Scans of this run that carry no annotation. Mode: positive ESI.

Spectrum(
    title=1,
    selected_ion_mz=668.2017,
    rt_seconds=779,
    msms=[(136.111, 5), (169.976, 6), (172.112, 5), (176.953, 6), (185.020, 6), (189.012, 5), (217.110, 5), (245.051, 5), (260.951, 5), (263.063, 5), (270.972, 5), (311.291, 8), (315.077, 6), (387.178, 6), (447.732, 5), (462.119, 10), (464.109, 100), (465.113, 32), (466.106, 30), (467.112, 16), (517.346, 5), (594.357, 5), (627.544, 5), (664.935, 5), (665.548, 5), (666.413, 5), (666.643, 11), (668.202, 14)]
)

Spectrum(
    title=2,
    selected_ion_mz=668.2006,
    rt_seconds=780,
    msms=[(116.054, 22), (126.129, 5), (131.079, 6), (150.128, 5), (158.965, 5), (172.115, 8), (174.114, 5), (175.957, 5), (179.035, 5), (216.054, 5), (226.951, 7), (228.032, 5), (231.049, 6), (245.056, 7), (263.060, 8), (282.279, 9), (311.293, 11), (345.115, 5), (388.163, 5), (462.106, 8), (464.111, 100), (465.114, 28), (466.109, 45), (467.119, 9), (485.390, 5), (598.382, 5), (666.202, 5), (668.198, 18)]
)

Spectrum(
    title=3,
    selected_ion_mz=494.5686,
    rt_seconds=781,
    msms=[(98.982, 2), (167.997, 2), (174.135, 2), (184.075, 4), (199.966, 2), (223.209, 2), (225.140, 2), (226.950, 2), (237.142, 2), (242.282, 2), (269.304, 2), (270.319, 3), (271.320, 2), (279.095, 2), (294.325, 2), (310.318, 2), (312.963, 2), (455.361, 2), (457.134, 2), (474.317, 2), (478.339, 4), (491.441, 2), (492.073, 2), (492.457, 4), (492.833, 2), (494.565, 100)]
)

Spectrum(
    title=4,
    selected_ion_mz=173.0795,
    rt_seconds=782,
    msms=[(125.130, 7), (132.069, 14), (135.100, 13), (146.086, 7), (152.923, 5), (171.146, 9), (173.079, 100)]
)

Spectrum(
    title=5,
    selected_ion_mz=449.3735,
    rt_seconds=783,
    msms=[(107.087, 4), (163.152, 5), (165.069, 6), (167.992, 15), (168.994, 4), (173.081, 5), (189.171, 3), (221.221, 3), (225.194, 3), (241.136, 4), (243.069, 3), (243.944, 4), (245.224, 4), (264.930, 4), (296.120, 4), (310.311, 4), (311.309, 4), (341.237, 4), (359.137, 4), (381.299, 14), (384.273, 4), (429.296, 3), (446.218, 4), (446.272, 3), (446.365, 4), (447.314, 3), (447.360, 5), (449.371, 100)]
)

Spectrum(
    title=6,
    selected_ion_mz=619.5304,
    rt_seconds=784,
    msms=[(136.111, 3), (205.977, 2), (205.996, 2), (212.918, 2), (213.964, 2), (254.919, 3), (264.268, 3), (287.946, 3), (295.053, 2), (311.943, 3), (323.255, 4), (324.257, 5), (331.956, 3), (350.221, 2), (351.959, 3), (393.973, 4), (415.970, 3), (455.985, 5), (457.992, 2), (475.996, 4), (477.992, 5), (540.004, 14), (557.153, 3), (558.018, 3), (616.479, 2), (616.563, 4), (617.510, 7), (619.526, 100)]
)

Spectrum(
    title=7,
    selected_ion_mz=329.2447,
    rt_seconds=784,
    msms=[(135.001, 14), (158.960, 6), (257.098, 11), (268.264, 12), (286.282, 21), (287.285, 7), (287.318, 17), (289.152, 6), (289.246, 13), (290.894, 9), (304.296, 8), (309.204, 6), (311.300, 11), (327.222, 8), (327.258, 9), (327.342, 11), (329.240, 100)]
)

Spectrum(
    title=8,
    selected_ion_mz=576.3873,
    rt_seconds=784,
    msms=[(116.060, 7), (118.120, 10), (136.110, 14), (150.129, 18), (151.130, 8), (166.091, 8), (178.163, 7), (182.188, 8), (218.104, 9), (234.242, 9), (282.145, 7), (336.328, 9), (356.109, 10), (397.125, 7), (461.318, 9), (493.416, 7), (535.049, 8), (537.312, 18), (537.430, 7), (538.309, 7), (557.383, 8), (573.436, 13), (573.502, 11), (574.406, 13), (574.443, 7), (574.519, 10), (574.645, 8), (576.385, 100)]
)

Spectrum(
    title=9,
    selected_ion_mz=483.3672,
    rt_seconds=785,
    msms=[(123.077, 9), (132.113, 7), (150.096, 8), (167.992, 8), (171.018, 7), (204.087, 9), (226.215, 16), (244.230, 14), (254.240, 7), (255.209, 7), (282.280, 9), (295.203, 8), (300.293, 12), (310.312, 14), (417.161, 10), (420.456, 7), (421.358, 8), (423.252, 8), (441.124, 10), (449.288, 7), (463.372, 9), (480.369, 8), (480.456, 11), (480.553, 14), (481.351, 10), (481.449, 9), (481.549, 16), (483.367, 100)]
)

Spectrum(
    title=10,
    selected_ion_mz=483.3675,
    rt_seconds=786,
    msms=[(116.056, 22), (150.127, 38), (183.111, 19), (186.134, 16), (191.180, 14), (192.906, 14), (209.908, 23), (216.197, 17), (219.989, 14), (246.244, 16), (270.056, 17), (278.979, 16), (282.216, 14), (282.888, 16), (283.283, 16), (347.700, 16), (400.192, 19), (400.232, 15), (437.383, 14), (439.362, 14), (442.136, 15), (464.512, 16), (480.447, 20), (480.550, 29), (481.072, 19), (481.358, 38), (481.475, 27), (483.363, 100)]
)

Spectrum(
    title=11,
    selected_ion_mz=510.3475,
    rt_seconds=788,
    msms=[(135.110, 4), (136.111, 6), (159.118, 4), (173.073, 7), (176.070, 6), (256.308, 5), (264.266, 5), (305.975, 6), (318.895, 6), (320.261, 6), (334.182, 4), (338.134, 4), (340.204, 5), (440.326, 5), (447.320, 5), (449.233, 5), (471.106, 13), (471.367, 6), (472.092, 4), (478.335, 6), (488.033, 4), (507.376, 6), (507.462, 4), (507.502, 5), (508.301, 6), (508.482, 14), (508.582, 100), (510.343, 90)]
)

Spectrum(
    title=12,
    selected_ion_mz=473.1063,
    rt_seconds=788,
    msms=[(116.053, 18), (117.054, 6), (127.045, 5), (128.143, 5), (134.999, 6), (172.116, 35), (173.119, 11), (175.143, 5), (186.197, 6), (200.957, 14), (220.089, 6), (221.950, 5), (226.953, 5), (233.095, 5), (235.963, 6), (241.975, 5), (247.895, 5), (268.029, 8), (270.977, 9), (286.035, 7), (373.139, 6), (388.385, 6), (470.458, 5), (471.103, 100), (471.244, 38), (471.327, 7), (471.367, 8), (473.102, 86)]
)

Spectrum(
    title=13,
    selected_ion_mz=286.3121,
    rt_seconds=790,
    msms=[(97.100, 11), (210.881, 5), (216.918, 11), (218.915, 11), (230.873, 9), (283.333, 9), (284.290, 12), (286.309, 100)]
)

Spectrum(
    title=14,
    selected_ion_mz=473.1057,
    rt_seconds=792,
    msms=[(95.083, 5), (109.103, 6), (116.053, 34), (130.026, 6), (134.999, 9), (172.115, 31), (172.160, 6), (173.115, 17), (174.123, 6), (200.956, 23), (221.923, 7), (268.032, 6), (270.974, 24), (286.036, 14), (310.310, 16), (336.926, 9), (337.863, 6), (393.145, 6), (394.330, 6), (396.229, 6), (429.338, 7), (434.346, 6), (441.262, 6), (471.104, 95), (471.228, 8), (471.362, 11), (471.431, 5), (473.103, 100)]
)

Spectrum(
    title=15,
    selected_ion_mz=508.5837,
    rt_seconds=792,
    msms=[(101.114, 5), (132.981, 4), (134.999, 4), (157.103, 4), (168.180, 5), (172.126, 5), (198.074, 4), (203.914, 5), (227.088, 5), (244.981, 5), (254.281, 5), (260.250, 5), (284.333, 4), (300.113, 6), (306.898, 4), (329.715, 5), (350.307, 5), (432.390, 5), (438.253, 4), (441.413, 4), (443.925, 5), (449.374, 4), (464.392, 4), (467.353, 5), (469.307, 5), (506.394, 5), (506.472, 9), (508.581, 100)]
)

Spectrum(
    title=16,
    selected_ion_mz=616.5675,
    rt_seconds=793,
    msms=[(145.099, 24), (150.127, 62), (172.112, 27), (186.126, 29), (254.250, 24), (264.172, 24), (267.173, 28), (282.170, 22), (311.300, 25), (315.005, 28), (321.238, 52), (323.256, 55), (389.256, 22), (396.938, 22), (413.179, 24), (419.363, 27), (445.272, 22), (445.331, 25), (509.064, 24), (542.408, 27), (573.506, 26), (612.913, 27), (613.371, 26), (613.433, 35), (613.467, 24), (614.455, 47), (614.567, 32), (616.568, 100)]
)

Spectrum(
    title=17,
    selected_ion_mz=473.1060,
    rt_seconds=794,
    msms=[(95.083, 4), (116.054, 12), (117.050, 4), (118.053, 6), (128.149, 5), (132.963, 4), (135.001, 4), (139.116, 4), (172.116, 45), (173.081, 4), (173.120, 8), (184.076, 4), (200.952, 7), (219.216, 4), (226.126, 4), (235.038, 4), (257.995, 4), (268.019, 5), (270.980, 8), (287.034, 5), (326.762, 5), (397.188, 5), (413.268, 4), (415.355, 5), (470.470, 9), (471.104, 80), (471.333, 7), (473.103, 100)]
)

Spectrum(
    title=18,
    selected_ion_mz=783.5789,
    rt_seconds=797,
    msms=[(109.101, 7), (122.096, 16), (124.998, 7), (146.979, 15), (150.128, 14), (151.139, 6), (184.072, 64), (226.953, 7), (351.332, 7), (393.297, 100), (394.301, 23), (413.267, 35), (414.269, 13), (444.248, 7), (462.357, 11), (465.222, 6), (476.381, 11), (560.196, 8), (577.507, 8), (598.546, 6), (599.557, 8), (644.013, 8), (645.418, 7), (705.558, 6), (719.449, 7), (779.579, 7), (781.479, 6), (781.617, 11)]
)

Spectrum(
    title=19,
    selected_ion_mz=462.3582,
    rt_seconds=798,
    msms=[(136.109, 4), (149.021, 3), (156.090, 3), (166.084, 2), (184.091, 3), (226.954, 2), (242.287, 4), (242.960, 3), (255.934, 2), (260.962, 2), (264.936, 2), (268.958, 2), (294.940, 3), (319.256, 5), (336.927, 3), (378.982, 2), (394.314, 3), (401.268, 3), (415.310, 3), (417.149, 2), (419.249, 2), (424.116, 3), (443.812, 3), (459.328, 2), (460.392, 4), (460.664, 2), (460.784, 3), (462.355, 100)]
)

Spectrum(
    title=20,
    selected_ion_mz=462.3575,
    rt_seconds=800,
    msms=[(95.085, 10), (107.987, 11), (150.127, 66), (151.127, 10), (166.089, 15), (202.014, 14), (251.926, 11), (265.958, 11), (266.981, 11), (268.952, 16), (270.082, 12), (282.888, 12), (298.083, 9), (306.891, 7), (326.895, 8), (349.834, 9), (393.299, 10), (415.200, 9), (423.457, 8), (424.322, 7), (443.307, 14), (446.016, 8), (452.017, 14), (459.384, 7), (460.320, 15), (460.396, 13), (462.355, 100)]
)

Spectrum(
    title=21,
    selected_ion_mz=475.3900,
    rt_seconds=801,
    msms=[(116.052, 6), (118.050, 12), (129.144, 7), (134.025, 7), (135.000, 5), (140.054, 5), (172.114, 24), (173.121, 6), (174.110, 9), (193.086, 5), (260.128, 6), (270.983, 6), (310.319, 7), (336.924, 9), (356.243, 6), (389.315, 6), (433.326, 6), (435.350, 5), (437.346, 6), (457.300, 6), (472.114, 8), (472.477, 7), (473.102, 100), (473.250, 11), (473.326, 8), (473.382, 8), (473.494, 8), (475.388, 67)]
)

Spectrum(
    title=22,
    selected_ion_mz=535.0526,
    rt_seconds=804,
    msms=[(116.053, 19), (117.056, 2), (128.144, 1), (157.126, 1), (172.115, 39), (173.118, 3), (174.112, 3), (204.087, 1), (208.075, 2), (282.281, 2), (285.027, 1), (286.033, 2), (288.036, 3), (468.318, 1), (471.105, 100), (472.107, 22), (473.102, 47), (473.234, 1), (474.104, 7), (475.103, 5), (493.333, 1), (532.492, 1), (533.296, 1)]
)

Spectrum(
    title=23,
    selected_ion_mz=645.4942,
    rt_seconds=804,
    msms=[(150.131, 8), (164.142, 8), (218.109, 3), (228.181, 3), (320.065, 5), (331.169, 4), (342.034, 4), (359.212, 4), (361.267, 4), (373.189, 4), (382.208, 5), (404.923, 4), (422.315, 3), (440.898, 3), (448.937, 3), (464.087, 5), (477.334, 4), (575.380, 4), (575.451, 3), (603.313, 5), (605.510, 4), (639.812, 4), (642.590, 4), (643.440, 4), (643.454, 5), (643.507, 5), (643.591, 5), (645.488, 100)]
)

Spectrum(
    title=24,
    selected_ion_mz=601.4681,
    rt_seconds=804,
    msms=[(135.004, 2), (136.109, 2), (150.126, 12), (151.144, 2), (172.114, 2), (173.075, 2), (204.158, 2), (213.162, 2), (238.049, 2), (258.014, 2), (301.138, 3), (369.130, 2), (382.325, 2), (442.138, 2), (443.133, 2), (461.326, 2), (463.796, 2), (467.799, 2), (511.371, 2), (558.255, 3), (561.406, 3), (575.332, 2), (598.533, 3), (598.585, 2), (599.368, 2), (599.469, 5), (599.518, 4), (601.465, 100)]
)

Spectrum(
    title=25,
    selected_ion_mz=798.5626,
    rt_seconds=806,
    msms=[(121.091, 2), (133.082, 3), (134.095, 3), (135.001, 3), (136.112, 100), (136.150, 3), (137.114, 13), (138.117, 3), (146.982, 3), (156.139, 3), (184.075, 12), (185.071, 4), (217.105, 2), (223.143, 2), (226.950, 3), (233.171, 3), (252.264, 3), (359.217, 3), (420.885, 3), (421.955, 3), (466.290, 3), (529.461, 2), (529.874, 3), (554.239, 3), (573.868, 3), (796.455, 3), (796.586, 4), (796.971, 2)]
)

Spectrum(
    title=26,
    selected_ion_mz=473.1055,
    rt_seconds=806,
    msms=[(116.053, 18), (117.057, 3), (118.057, 4), (128.144, 2), (167.999, 2), (172.116, 55), (174.117, 3), (200.954, 4), (204.084, 2), (209.085, 3), (268.028, 2), (270.980, 5), (286.033, 4), (288.037, 3), (304.911, 2), (308.305, 2), (336.923, 2), (395.163, 4), (415.310, 2), (435.335, 2), (464.203, 2), (470.298, 2), (470.383, 4), (470.474, 3), (471.104, 67), (471.335, 4), (471.394, 3), (473.103, 100)]
)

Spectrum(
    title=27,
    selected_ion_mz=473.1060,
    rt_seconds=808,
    msms=[(111.118, 3), (116.053, 49), (117.058, 3), (118.047, 2), (128.143, 5), (135.002, 5), (136.109, 2), (172.115, 46), (173.121, 4), (174.113, 3), (197.981, 2), (200.953, 2), (226.949, 3), (237.041, 3), (270.977, 5), (284.017, 3), (286.036, 4), (289.044, 3), (329.223, 2), (393.137, 2), (429.318, 3), (470.384, 10), (471.105, 100), (471.342, 4), (471.391, 4), (471.397, 4), (471.464, 3), (473.103, 92)]
)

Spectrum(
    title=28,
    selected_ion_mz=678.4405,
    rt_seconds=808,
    msms=[(116.053, 15), (135.106, 14), (136.107, 12), (150.130, 50), (151.135, 14), (159.118, 14), (216.947, 12), (217.100, 19), (226.180, 12), (243.938, 14), (270.148, 14), (270.978, 33), (340.175, 12), (404.906, 18), (417.905, 12), (449.874, 14), (463.299, 31), (464.340, 13), (489.320, 24), (490.336, 12), (495.259, 13), (540.882, 19), (639.395, 13), (639.552, 22), (674.668, 18), (676.528, 14), (676.675, 18), (678.436, 100)]
)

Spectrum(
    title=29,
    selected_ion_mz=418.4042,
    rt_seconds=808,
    msms=[(109.107, 7), (147.079, 6), (161.100, 8), (184.075, 14), (189.133, 6), (206.168, 5), (211.104, 6), (226.956, 5), (239.138, 6), (256.109, 8), (264.137, 6), (265.218, 7), (265.958, 7), (268.189, 7), (285.939, 5), (331.346, 5), (349.168, 7), (350.188, 9), (352.893, 7), (361.362, 10), (363.302, 9), (372.183, 7), (414.475, 6), (416.243, 6), (416.296, 4), (416.332, 5), (418.403, 100)]
)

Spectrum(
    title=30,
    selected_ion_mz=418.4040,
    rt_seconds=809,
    msms=[(57.922, 4), (117.160, 3), (148.017, 7), (151.130, 5), (184.074, 5), (184.095, 4), (211.156, 6), (216.921, 7), (226.951, 8), (239.064, 5), (264.260, 3), (284.977, 3), (287.270, 6), (293.172, 5), (311.268, 3), (337.256, 3), (339.042, 4), (340.318, 4), (349.253, 5), (354.345, 4), (359.285, 4), (380.301, 4), (385.214, 4), (416.207, 4), (416.279, 6), (416.309, 3), (416.327, 5), (418.402, 100)]
)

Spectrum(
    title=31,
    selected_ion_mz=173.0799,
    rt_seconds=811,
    msms=[(98.962, 12), (119.068, 9), (146.098, 8), (173.080, 100)]
)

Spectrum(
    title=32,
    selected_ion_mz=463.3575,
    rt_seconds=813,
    msms=[(48.043, 8), (155.114, 19), (158.962, 10), (176.060, 10), (199.176, 9), (214.261, 8), (224.146, 8), (240.262, 10), (242.286, 33), (256.253, 8), (260.949, 9), (270.275, 11), (278.042, 7), (292.998, 8), (296.336, 8), (297.293, 8), (310.135, 8), (413.304, 8), (419.326, 10), (419.396, 8), (425.285, 7), (443.950, 7), (454.211, 8), (461.202, 9), (461.329, 16), (461.359, 25), (461.501, 10), (463.352, 100)]
)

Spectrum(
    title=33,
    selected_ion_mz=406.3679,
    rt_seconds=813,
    msms=[(55.960, 2), (135.002, 6), (153.108, 5), (167.989, 5), (184.076, 4), (185.079, 4), (200.952, 2), (235.251, 5), (264.264, 3), (268.208, 5), (270.975, 10), (271.979, 3), (321.256, 4), (335.773, 3), (336.986, 4), (338.280, 3), (341.270, 5), (363.230, 3), (364.387, 3), (388.094, 2), (398.271, 4), (398.343, 3), (398.855, 5), (404.071, 2), (404.211, 3), (406.366, 100)]
)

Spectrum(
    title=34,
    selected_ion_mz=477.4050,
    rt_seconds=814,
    msms=[(116.053, 3), (118.049, 2), (169.132, 1), (170.140, 1), (172.116, 8), (173.117, 4), (174.112, 5), (175.114, 2), (196.132, 1), (200.946, 1), (203.059, 1), (207.058, 1), (228.231, 1), (241.158, 1), (256.259, 1), (270.017, 1), (270.977, 1), (282.277, 3), (308.284, 1), (333.284, 1), (368.128, 1), (406.363, 2), (474.104, 5), (475.100, 32), (475.318, 4), (475.385, 7), (475.516, 1), (477.403, 100)]
)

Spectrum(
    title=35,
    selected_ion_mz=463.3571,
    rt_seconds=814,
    msms=[(107.966, 6), (116.053, 6), (135.003, 6), (149.023, 8), (191.172, 8), (214.254, 15), (234.955, 6), (242.286, 7), (270.969, 7), (285.125, 6), (296.303, 6), (297.294, 6), (324.901, 6), (384.344, 6), (392.238, 6), (393.220, 9), (444.333, 6), (448.309, 5), (449.330, 5), (452.808, 5), (453.308, 5), (460.331, 5), (461.194, 5), (461.245, 5), (461.339, 26), (461.372, 6), (461.379, 7), (463.356, 100)]
)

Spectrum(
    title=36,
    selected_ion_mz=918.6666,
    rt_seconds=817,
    msms=[(150.128, 14), (217.099, 8), (297.114, 7), (441.302, 18), (442.303, 9), (465.302, 11), (494.573, 8), (495.567, 12), (496.573, 17), (497.571, 6), (505.366, 7), (619.424, 10), (683.135, 7), (686.635, 7), (794.604, 8), (836.651, 8), (850.670, 100), (851.682, 70), (852.672, 8), (852.692, 8), (853.646, 7), (853.689, 11), (859.644, 7), (872.684, 7), (873.641, 9), (883.604, 8), (915.752, 10), (916.745, 7)]
)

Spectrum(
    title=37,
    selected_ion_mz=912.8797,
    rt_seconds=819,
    msms=[(95.083, 3), (150.128, 3), (167.987, 3), (185.998, 3), (226.941, 3), (290.110, 3), (333.204, 4), (340.160, 4), (441.158, 3), (441.301, 7), (456.224, 3), (458.041, 3), (471.966, 4), (493.329, 5), (493.376, 3), (494.567, 100), (495.341, 3), (495.569, 43), (496.489, 3), (496.580, 9), (632.499, 3), (657.619, 3), (705.531, 3), (734.522, 3), (774.532, 4), (909.733, 3), (910.618, 4), (910.718, 4)]
)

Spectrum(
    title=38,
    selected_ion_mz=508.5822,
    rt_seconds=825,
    msms=[(130.126, 4), (182.108, 3), (254.294, 4), (256.262, 13), (270.316, 4), (271.285, 3), (283.258, 3), (323.063, 3), (371.150, 3), (381.167, 4), (383.330, 3), (441.297, 17), (442.298, 6), (456.322, 3), (461.373, 3), (464.368, 5), (465.319, 3), (465.369, 3), (465.516, 3), (466.361, 3), (467.336, 5), (468.250, 4), (488.420, 3), (492.543, 7), (505.549, 4), (506.468, 17), (506.539, 3), (508.579, 100)]
)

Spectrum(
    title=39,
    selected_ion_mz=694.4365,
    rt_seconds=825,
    msms=[(116.055, 8), (149.030, 8), (150.127, 30), (175.047, 7), (204.092, 9), (226.950, 9), (362.945, 8), (368.070, 12), (390.301, 8), (396.150, 15), (397.148, 14), (414.256, 9), (424.139, 100), (425.141, 21), (426.140, 12), (459.322, 9), (464.285, 7), (560.502, 15), (624.392, 7), (669.471, 7), (690.559, 8), (691.487, 15), (691.699, 15), (692.085, 8), (692.352, 19), (692.559, 9), (692.611, 12), (694.431, 50)]
)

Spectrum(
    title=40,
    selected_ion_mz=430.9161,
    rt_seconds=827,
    msms=[(158.963, 27), (173.083, 8), (182.102, 14), (216.077, 10), (222.095, 12), (226.951, 100), (228.948, 15), (247.097, 9), (252.979, 12), (292.930, 8), (307.132, 6), (326.086, 7), (346.166, 8), (362.928, 10), (365.140, 11), (381.357, 11), (390.317, 9), (393.303, 6), (401.288, 8), (413.297, 8), (428.262, 9), (428.299, 8), (428.385, 17), (429.317, 12)]
)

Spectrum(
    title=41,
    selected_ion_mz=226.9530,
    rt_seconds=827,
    msms=[(90.975, 93), (142.158, 61), (144.079, 53), (145.958, 100), (149.132, 72), (152.105, 61), (158.963, 85), (183.108, 63), (184.206, 68), (184.987, 68), (186.110, 59), (195.091, 59), (208.179, 65), (211.127, 84), (223.126, 57), (225.152, 49)]
)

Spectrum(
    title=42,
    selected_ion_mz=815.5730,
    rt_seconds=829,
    msms=[(135.102, 29), (150.128, 100), (151.129, 18), (157.106, 17), (184.075, 87), (243.937, 14), (270.977, 17), (273.180, 16), (287.169, 15), (313.699, 16), (325.216, 14), (369.921, 15), (384.258, 14), (402.932, 18), (421.953, 14), (438.287, 24), (467.315, 20), (496.319, 24), (519.009, 17), (525.836, 14), (534.368, 17), (553.383, 14), (574.892, 22), (641.936, 16), (812.626, 15), (812.683, 17), (813.563, 24), (813.670, 26)]
)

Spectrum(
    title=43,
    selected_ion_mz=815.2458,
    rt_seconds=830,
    msms=[(150.127, 100), (157.106, 11), (184.074, 59), (185.075, 16), (186.121, 11), (229.150, 12), (294.206, 12), (342.716, 11), (344.893, 12), (380.240, 13), (383.261, 14), (409.264, 12), (421.965, 12), (422.287, 11), (466.290, 18), (517.821, 11), (583.890, 14), (612.406, 11), (670.451, 11), (715.718, 11), (729.531, 11), (749.559, 11), (811.666, 25), (812.646, 16), (812.810, 11), (813.580, 18), (813.646, 13), (813.687, 19)]
)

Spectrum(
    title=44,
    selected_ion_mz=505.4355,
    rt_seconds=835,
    msms=[(116.105, 7), (125.130, 6), (149.128, 7), (150.128, 6), (151.130, 7), (155.069, 7), (234.907, 6), (256.264, 30), (284.301, 12), (285.302, 12), (310.312, 7), (326.339, 6), (454.317, 6), (461.346, 6), (461.399, 7), (462.338, 14), (463.358, 21), (464.366, 6), (465.308, 6), (465.362, 6), (466.365, 8), (468.161, 6), (502.274, 9), (502.422, 7), (503.350, 7), (503.420, 19), (503.498, 7), (505.434, 100)]
)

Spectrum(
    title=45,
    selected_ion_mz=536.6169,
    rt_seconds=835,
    msms=[(121.102, 17), (130.157, 13), (137.133, 14), (140.143, 13), (150.128, 31), (151.125, 15), (152.125, 14), (158.965, 12), (188.149, 15), (226.947, 12), (264.282, 27), (282.279, 13), (287.239, 15), (300.279, 14), (324.887, 14), (451.399, 13), (477.395, 16), (479.350, 14), (491.447, 14), (492.325, 12), (494.349, 14), (497.234, 12), (497.366, 24), (498.331, 13), (533.326, 16), (534.507, 31), (534.559, 15), (536.615, 100)]
)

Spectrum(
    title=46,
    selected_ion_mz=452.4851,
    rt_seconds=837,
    msms=[(125.097, 16), (158.965, 13), (172.113, 10), (216.918, 9), (222.977, 14), (228.241, 9), (228.271, 10), (229.243, 12), (244.084, 14), (255.142, 10), (256.263, 14), (257.283, 11), (263.274, 13), (284.285, 14), (294.216, 8), (314.020, 10), (333.364, 9), (339.236, 10), (340.362, 8), (352.354, 25), (385.191, 8), (386.387, 8), (410.348, 7), (415.301, 8), (450.203, 9), (450.288, 7), (450.428, 8), (452.483, 100)]
)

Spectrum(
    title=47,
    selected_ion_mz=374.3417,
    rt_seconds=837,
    msms=[(158.961, 5), (163.908, 7), (168.000, 8), (204.079, 4), (236.991, 5), (305.167, 9), (328.202, 9), (336.069, 9), (357.152, 6), (371.856, 6), (372.264, 5), (372.351, 5), (374.339, 100)]
)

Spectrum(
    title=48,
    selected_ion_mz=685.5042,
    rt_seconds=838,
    msms=[(150.129, 35), (151.128, 17), (156.138, 14), (158.965, 13), (172.113, 13), (175.957, 13), (217.104, 13), (240.204, 13), (282.269, 13), (343.228, 13), (399.261, 14), (404.968, 15), (433.363, 15), (445.239, 17), (473.962, 13), (584.400, 13), (616.563, 22), (617.509, 100), (617.642, 13), (618.514, 34), (637.554, 14), (643.582, 17), (644.583, 13), (681.718, 18), (682.461, 20), (682.639, 17), (683.443, 13), (683.625, 34)]
)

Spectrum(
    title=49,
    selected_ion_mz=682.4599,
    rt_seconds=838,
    msms=[(135.109, 13), (150.129, 70), (156.138, 18), (173.078, 16), (196.135, 17), (210.220, 16), (251.162, 15), (260.077, 15), (271.025, 13), (278.141, 15), (282.982, 13), (301.200, 14), (367.269, 14), (513.334, 13), (546.954, 13), (616.553, 25), (617.511, 100), (617.573, 24), (618.516, 40), (637.971, 17), (638.514, 14), (642.518, 14), (644.457, 16), (654.474, 15), (679.560, 13), (680.409, 14), (680.529, 23), (680.636, 22)]
)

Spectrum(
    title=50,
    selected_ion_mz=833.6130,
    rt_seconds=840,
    msms=[(130.158, 7), (150.128, 10), (172.112, 10), (184.073, 8), (220.074, 6), (226.950, 13), (240.192, 6), (252.229, 7), (269.223, 7), (273.185, 6), (310.128, 6), (365.182, 7), (374.386, 6), (432.250, 7), (521.255, 7), (654.622, 6), (680.173, 6), (700.429, 6), (700.640, 7), (762.531, 7), (763.535, 6), (765.546, 6), (794.457, 9), (829.558, 9), (830.632, 12), (831.593, 10), (831.689, 9), (833.612, 100)]
)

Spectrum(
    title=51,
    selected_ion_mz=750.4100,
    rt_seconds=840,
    msms=[(135.112, 7), (150.127, 34), (184.075, 12), (217.111, 7), (235.099, 7), (278.195, 6), (439.366, 8), (490.194, 6), (514.123, 7), (542.992, 6), (588.545, 9), (616.554, 9), (617.507, 9), (617.567, 6), (618.516, 14), (654.418, 6), (693.341, 10), (693.349, 13), (708.601, 6), (709.380, 100), (709.894, 7), (710.384, 59), (711.374, 63), (712.379, 24), (747.547, 8), (747.600, 9), (748.535, 10), (750.406, 6)]
)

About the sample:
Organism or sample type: Streptococcus mutans
Acquired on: maXis
Preparation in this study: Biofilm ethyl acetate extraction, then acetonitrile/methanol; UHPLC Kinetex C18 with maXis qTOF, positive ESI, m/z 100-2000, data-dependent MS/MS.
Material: biofilm extract
Study: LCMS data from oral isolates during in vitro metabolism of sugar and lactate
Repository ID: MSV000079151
